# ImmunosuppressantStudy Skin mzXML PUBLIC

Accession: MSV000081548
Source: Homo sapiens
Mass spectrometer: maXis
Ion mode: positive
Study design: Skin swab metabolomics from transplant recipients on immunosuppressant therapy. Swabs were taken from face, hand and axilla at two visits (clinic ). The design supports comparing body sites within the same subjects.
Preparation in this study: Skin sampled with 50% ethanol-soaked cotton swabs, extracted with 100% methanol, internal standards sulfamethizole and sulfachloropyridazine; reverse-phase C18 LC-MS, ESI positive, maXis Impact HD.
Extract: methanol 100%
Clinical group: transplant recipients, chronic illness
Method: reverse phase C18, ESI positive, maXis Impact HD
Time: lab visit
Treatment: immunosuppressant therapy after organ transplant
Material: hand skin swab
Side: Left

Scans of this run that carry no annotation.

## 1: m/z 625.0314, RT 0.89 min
331.954:4
393.969:5
455.986:5
475.994:4
477.990:8
540.005:15
541.008:5
558.016:6
622.028:100
623.031:34

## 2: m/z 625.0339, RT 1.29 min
331.953:3
393.973:4
455.986:4
475.993:4
477.989:7
540.005:14
541.009:4
558.017:5
622.028:100
623.031:36

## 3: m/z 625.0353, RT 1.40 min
331.950:3
393.970:4
455.988:4
475.994:4
477.989:7
540.006:14
541.010:5
558.017:7
622.028:100
623.031:36

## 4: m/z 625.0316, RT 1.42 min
393.970:4
413.977:3
455.988:3
475.993:4
477.990:7
540.006:15
541.006:6
558.014:6
622.029:100
623.031:38

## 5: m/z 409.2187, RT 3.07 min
60.060:9
109.061:10
121.069:10
139.079:10
141.097:10
158.047:10
161.096:13
167.071:13
180.040:10
193.089:9
220.169:10
221.154:10
223.146:10
251.131:11
275.164:10
311.139:10
391.167:14
391.209:30
392.211:14
393.185:10
407.204:38
409.220:100

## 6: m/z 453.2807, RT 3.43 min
101.061:7
119.086:7
127.077:6
147.136:6
157.097:6
175.076:6
177.028:6
177.092:6
178.119:8
181.093:7
203.114:7
213.053:6
251.137:7
277.138:6
352.177:8
382.168:7
393.222:7
435.276:9
436.252:7
451.232:17
451.266:30
453.281:100

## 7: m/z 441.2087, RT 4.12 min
109.067:7
135.081:6
147.086:5
148.123:6
159.116:5
161.133:7
163.027:5
165.091:7
176.171:6
179.103:5
191.110:5
207.141:10
217.133:5
245.067:11
245.153:6
251.139:5
267.117:8
299.097:5
369.184:5
381.238:6
439.233:5
441.208:100

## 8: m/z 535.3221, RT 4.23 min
111.067:9
119.087:9
167.069:11
175.076:10
184.071:10
199.115:9
203.147:11
213.108:14
217.124:9
263.124:10
263.161:12
306.147:10
311.206:10
316.158:10
333.174:15
337.202:10
375.217:16
417.215:12
419.242:10
459.279:12
533.309:25
535.321:100

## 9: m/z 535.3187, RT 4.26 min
137.063:12
141.090:9
163.076:12
177.084:10
195.067:9
209.157:10
219.139:12
227.144:13
249.108:11
249.148:11
251.123:11
291.154:10
305.134:11
337.194:11
419.199:16
461.244:10
461.288:14
475.264:9
479.293:12
519.320:9
533.307:29
535.324:100

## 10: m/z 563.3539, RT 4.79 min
95.054:30
111.077:23
123.043:29
125.099:34
167.104:31
189.114:39
213.110:29
214.115:22
227.126:49
251.164:27
265.142:26
349.200:22
355.217:32
361.233:23
370.229:30
415.227:27
447.272:30
449.285:22
459.297:24
505.348:22
561.351:81
563.350:100

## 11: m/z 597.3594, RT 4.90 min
101.059:12
125.098:10
167.106:10
173.068:9
179.098:10
189.109:15
191.108:10
194.092:9
205.120:8
211.094:11
227.125:11
269.181:9
279.159:10
307.186:10
335.221:9
399.159:11
421.216:9
465.278:12
495.274:10
579.355:10
595.335:18
597.362:100

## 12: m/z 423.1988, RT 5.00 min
128.078:7
147.117:7
153.087:6
157.108:7
161.097:7
177.123:8
182.088:7
199.118:6
199.144:6
203.109:7
220.151:9
222.115:6
235.136:7
249.079:6
280.201:6
282.139:7
299.135:8
351.215:8
396.668:6
421.182:6
421.270:11
423.197:100

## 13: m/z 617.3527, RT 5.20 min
125.098:49
139.074:27
148.990:31
191.104:27
199.101:40
227.127:87
228.133:44
229.156:27
233.072:32
289.946:26
299.152:26
331.152:30
333.206:51
333.949:40
393.972:41
395.961:36
429.253:27
475.996:30
477.986:63
540.006:100
558.013:88
617.355:33

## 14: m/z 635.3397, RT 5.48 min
109.067:5
125.095:9
133.973:4
149.134:5
163.117:5
183.096:6
227.131:14
249.111:31
250.116:4
253.146:4
335.223:4
409.218:13
410.221:5
415.244:5
425.258:5
447.235:13
448.230:5
475.225:18
476.236:6
633.357:12
633.424:5
635.340:100

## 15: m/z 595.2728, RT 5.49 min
97.101:7
122.107:7
129.074:5
151.070:5
183.145:6
211.093:6
211.132:6
227.127:8
241.157:7
245.136:8
255.134:5
276.132:6
291.194:5
381.242:7
399.250:6
404.249:6
423.196:6
438.217:8
467.223:7
593.296:7
593.329:14
595.271:100

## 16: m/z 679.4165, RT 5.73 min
111.046:5
121.101:7
125.096:6
163.113:7
184.073:8
227.129:14
227.203:5
244.218:5
265.146:5
287.218:5
321.170:5
337.198:6
425.225:7
453.256:6
486.217:5
490.292:6
491.312:7
493.236:5
641.365:5
677.356:15
677.403:14
679.417:100

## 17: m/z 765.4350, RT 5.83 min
85.028:8
125.094:10
227.128:15
245.138:12
297.240:8
345.145:7
363.220:10
373.191:10
399.245:8
400.238:8
416.230:8
421.258:7
437.210:17
497.293:7
545.237:7
577.335:15
625.341:7
714.456:7
746.379:8
762.441:10
763.416:20
765.434:100

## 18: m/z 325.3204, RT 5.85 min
81.069:8
95.053:8
111.042:8
119.092:10
121.099:8
135.121:10
139.078:11
170.976:8
171.112:9
296.297:12
325.322:100

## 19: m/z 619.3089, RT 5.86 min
227.129:11
250.917:6
287.947:9
289.942:11
290.930:7
329.958:12
331.951:19
333.947:6
351.959:8
373.962:9
393.970:27
395.966:9
413.975:11
415.971:15
455.989:19
457.981:6
475.996:27
477.988:44
540.006:100
541.009:8
558.014:36
619.311:80

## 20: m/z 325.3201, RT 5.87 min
81.080:9
91.054:10
95.085:12
107.054:8
119.085:8
131.086:8
133.103:10
135.118:7
163.116:8
178.077:9
179.074:6
195.080:8
205.064:11
206.062:10
223.076:8
255.088:7
263.099:9
269.096:9
282.297:13
283.112:10
325.321:100

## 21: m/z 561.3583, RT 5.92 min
99.084:6
151.072:5
158.102:6
171.099:5
175.120:10
193.122:6
227.128:11
267.071:5
293.212:8
337.200:5
337.276:6
345.203:5
355.209:5
363.220:6
371.253:6
387.239:7
401.278:5
408.225:6
446.241:5
503.299:6
523.188:5
561.359:100

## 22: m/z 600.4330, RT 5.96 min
111.086:8
123.118:12
167.107:11
171.116:7
173.136:7
188.100:8
189.112:10
221.154:9
227.127:21
227.200:100
228.205:20
239.123:10
245.130:7
269.147:7
319.214:8
321.202:8
335.189:9
397.223:10
415.227:7
517.371:73
518.379:18
559.462:7

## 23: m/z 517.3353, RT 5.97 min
86.102:4
104.108:24
121.099:4
124.085:4
125.002:11
135.123:5
161.103:4
184.074:94
185.077:4
189.114:3
191.176:3
213.161:4
231.138:4
242.123:4
265.158:4
317.156:5
337.272:6
403.253:4
447.235:4
502.341:4
515.350:6
517.334:100

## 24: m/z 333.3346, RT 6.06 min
91.054:12
103.058:5
104.063:6
117.071:23
119.087:100
120.089:8
212.238:19
213.242:5
214.251:6

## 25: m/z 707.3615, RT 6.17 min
133.102:7
153.091:7
173.134:5
184.073:5
205.123:6
227.126:6
228.133:7
233.122:9
281.142:6
293.212:8
335.174:5
361.260:6
401.210:7
441.270:5
449.296:5
491.303:5
587.415:5
605.425:7
606.424:9
607.435:9
705.424:9
707.362:100

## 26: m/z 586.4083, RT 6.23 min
122.074:7
125.098:10
133.088:8
149.097:8
161.098:6
177.111:7
195.098:6
211.118:6
273.152:9
279.172:6
301.141:100
302.143:11
302.183:6
308.256:46
309.259:10
343.184:6
347.223:8
371.226:7
381.226:7
472.285:6
541.320:6
558.011:7

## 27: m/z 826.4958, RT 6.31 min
125.096:8
141.090:6
163.060:7
171.106:6
184.077:6
189.112:10
190.118:5
227.127:92
228.131:15
229.135:6
239.239:5
245.138:100
246.143:19
283.264:6
313.273:56
314.278:11
385.173:6
483.367:40
484.370:17
485.377:7
823.428:5
823.481:10

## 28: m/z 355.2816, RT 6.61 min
88.080:6
90.114:7
106.091:6
131.093:6
162.080:6
211.240:7
310.310:8
324.323:11
340.361:5
353.353:31
355.282:100

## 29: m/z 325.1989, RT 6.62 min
81.069:6
112.121:6
135.079:7
161.131:5
184.206:13
186.223:100
187.226:17
316.133:6

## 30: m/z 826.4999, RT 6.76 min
87.046:8
102.066:12
113.063:9
117.090:9
133.086:19
155.146:7
177.111:16
183.099:7
184.073:11
203.108:7
221.135:9
245.141:8
253.134:7
283.182:6
283.262:100
284.269:16
471.178:6
503.311:6
515.260:7
780.927:6
823.451:12
824.441:11
